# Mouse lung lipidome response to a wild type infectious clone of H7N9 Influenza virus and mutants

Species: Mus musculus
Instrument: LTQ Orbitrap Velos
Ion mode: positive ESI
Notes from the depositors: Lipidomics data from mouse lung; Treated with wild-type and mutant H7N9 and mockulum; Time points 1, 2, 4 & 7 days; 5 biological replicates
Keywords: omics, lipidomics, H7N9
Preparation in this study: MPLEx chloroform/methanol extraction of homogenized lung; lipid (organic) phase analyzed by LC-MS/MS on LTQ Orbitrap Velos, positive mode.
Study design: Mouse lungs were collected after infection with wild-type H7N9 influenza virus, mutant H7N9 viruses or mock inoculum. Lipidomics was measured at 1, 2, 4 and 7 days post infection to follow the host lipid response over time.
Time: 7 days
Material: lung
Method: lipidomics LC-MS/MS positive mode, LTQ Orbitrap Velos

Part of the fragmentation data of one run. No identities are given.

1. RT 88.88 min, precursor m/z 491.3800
LARGE at m/z 431.3685 473.4163.
MEDIUM at m/z 391.3772 403.2757 417.3468 432.2272 433.3701 435.2543 474.4476 482.9296.

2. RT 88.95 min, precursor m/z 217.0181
LARGE at m/z 155.0954 157.0847 173.1633 175.9750 199.1639.
MEDIUM at m/z 158.0152 159.0449 161.0411 175.1293 200.1852.

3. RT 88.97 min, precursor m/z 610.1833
LARGE at m/z 355.0700.
MEDIUM at m/z 149.0449 221.0843 239.0948 281.0514 283.2633 285.0097 299.0619 400.9850.
SMALL at m/z 415.0365.

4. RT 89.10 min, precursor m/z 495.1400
LARGE at m/z 259.0650.
MEDIUM at m/z 439.2034.
SMALL at m/z 383.1407.

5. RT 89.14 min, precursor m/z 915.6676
LARGE at m/z 469.3571.
MEDIUM at m/z 897.8795.
SMALL at m/z 855.8665 857.0671.

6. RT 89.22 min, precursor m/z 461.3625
LARGE at m/z 149.0232.
MEDIUM at m/z 100.1122 255.1199 387.1682.
SMALL at m/z 123.0421 181.0824 183.0608 195.0991 269.1358 329.1575.

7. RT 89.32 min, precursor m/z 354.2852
LARGE at m/z 103.0733 175.0798.
MEDIUM at m/z 337.2427.

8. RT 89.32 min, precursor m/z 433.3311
LARGE at m/z 98.9843.
MEDIUM at m/z 149.0233 208.9529 210.9501.

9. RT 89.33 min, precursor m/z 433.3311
LARGE at m/z 127.0651 141.0753 275.0854 289.0819 320.9001 322.9218.
MEDIUM at m/z 85.0843 293.1618 307.1436 415.3318.

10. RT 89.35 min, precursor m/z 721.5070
LARGE at m/z 184.0732.
MEDIUM at m/z 185.0770.
SMALL at m/z 100.1116 123.0420 124.9998 181.0842.

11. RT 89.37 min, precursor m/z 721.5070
LARGE at m/z 183.9680 661.5077 663.2998 703.6392 704.5353.
MEDIUM at m/z 575.4666 597.6128 623.6255 647.5343 703.0243.

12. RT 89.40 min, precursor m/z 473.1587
LARGE at m/z 195.0359 237.0832.
MEDIUM at m/z 103.0755 116.9679 123.0416 255.1207 267.1199 296.9431 361.1579 417.2191.

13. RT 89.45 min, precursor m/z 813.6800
LARGE at m/z 184.0211 795.7988.
MEDIUM at m/z 628.6105 754.6783.
SMALL at m/z 753.7306 755.8326 756.6003 771.6362 796.6163.

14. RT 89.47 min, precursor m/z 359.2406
LARGE at m/z 341.2187 342.2304.
MEDIUM at m/z 100.1143 123.1028 197.0442 211.1256 213.2222 271.2004 285.2216 299.1502.

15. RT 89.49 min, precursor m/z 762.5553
LARGE at m/z 184.0146 663.4875.
MEDIUM at m/z 744.6514.
SMALL at m/z 577.5443 607.4755 662.5822 702.8057 745.5409.

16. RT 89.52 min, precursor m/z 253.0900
LARGE at m/z 108.9266 168.9840.
MEDIUM at m/z 126.9372 132.9629 211.0307.
SMALL at m/z 100.1122 116.9681 150.9736 179.0680 195.0359.

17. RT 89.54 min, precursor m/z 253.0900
LARGE at m/z 210.9529 235.1205.
MEDIUM at m/z 168.9884 192.9826 195.0197 217.1035.
SMALL at m/z 123.1001 165.1266 197.1364 207.0977.

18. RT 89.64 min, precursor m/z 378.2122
LARGE at m/z 360.2484 361.2544.
MEDIUM at m/z 99.0200 123.1023 315.2427 318.2816 319.1554 320.2360 343.1445 359.3860.

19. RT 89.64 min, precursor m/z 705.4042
LARGE at m/z 184.0732 259.0648.
MEDIUM at m/z 123.0417 181.0838 185.0778 327.0783 453.2182 469.3224 579.3713.
SMALL at m/z 313.1635.

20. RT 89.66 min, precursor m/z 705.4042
LARGE at m/z 258.9704 469.2945.
MEDIUM at m/z 687.7068.
SMALL at m/z 184.0140 575.3960 579.4650 617.4358 645.5565 647.4362.

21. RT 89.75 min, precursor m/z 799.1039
LARGE at m/z 739.6364 780.7845 781.7535.
MEDIUM at m/z 184.0529 657.6263 738.7010 740.6499 755.6053 756.6924 782.7186.

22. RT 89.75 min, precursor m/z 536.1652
LARGE at m/z 149.0448 281.0512 299.0618 415.0367.
MEDIUM at m/z 167.0554 221.0842 344.9761 359.0284 417.8572 476.8709.

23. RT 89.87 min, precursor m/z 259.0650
LARGE at m/z 156.9595 216.9908 241.0905 242.0590.
MEDIUM at m/z 109.1061 149.0454 151.1335 184.0924 198.9302 230.2084.

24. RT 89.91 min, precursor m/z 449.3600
LARGE at m/z 449.3593.
MEDIUM at m/z 109.1015 149.0238 150.0268 431.3155.
SMALL at m/z 95.0854 100.1126 123.0797 123.1168 361.2766.

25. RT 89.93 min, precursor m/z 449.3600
LARGE at m/z 141.1073 142.0607 289.1229 290.1226 291.0948 309.1382 389.2812 431.3534.
MEDIUM at m/z 85.0859 308.1411.

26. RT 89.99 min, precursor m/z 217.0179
LARGE at m/z 155.0709 157.0492 173.1221 176.0087 199.2195.
MEDIUM at m/z 129.0541 158.0290 175.1315 189.2091 200.1566.

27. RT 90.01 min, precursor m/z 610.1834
LARGE at m/z 355.0699.
MEDIUM at m/z 149.0449 221.0842 239.0949 281.0512 283.2630 285.0098 299.0619 400.9851 415.0370.

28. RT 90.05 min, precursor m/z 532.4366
LARGE at m/z 514.4869 515.3665.
MEDIUM at m/z 433.3028 458.3237 472.3992 473.4070 474.3207 497.3685.
SMALL at m/z 445.3039 488.3052.

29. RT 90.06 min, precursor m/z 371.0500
LARGE at m/z 195.0361.
MEDIUM at m/z 116.9682 310.9972 329.0080.
SMALL at m/z 268.9500 371.0547.

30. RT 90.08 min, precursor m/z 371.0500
LARGE at m/z 259.1311 329.0288 353.2201 355.0593.
MEDIUM at m/z 128.9933 147.0248 195.0318 241.1517 311.1317 352.4268.
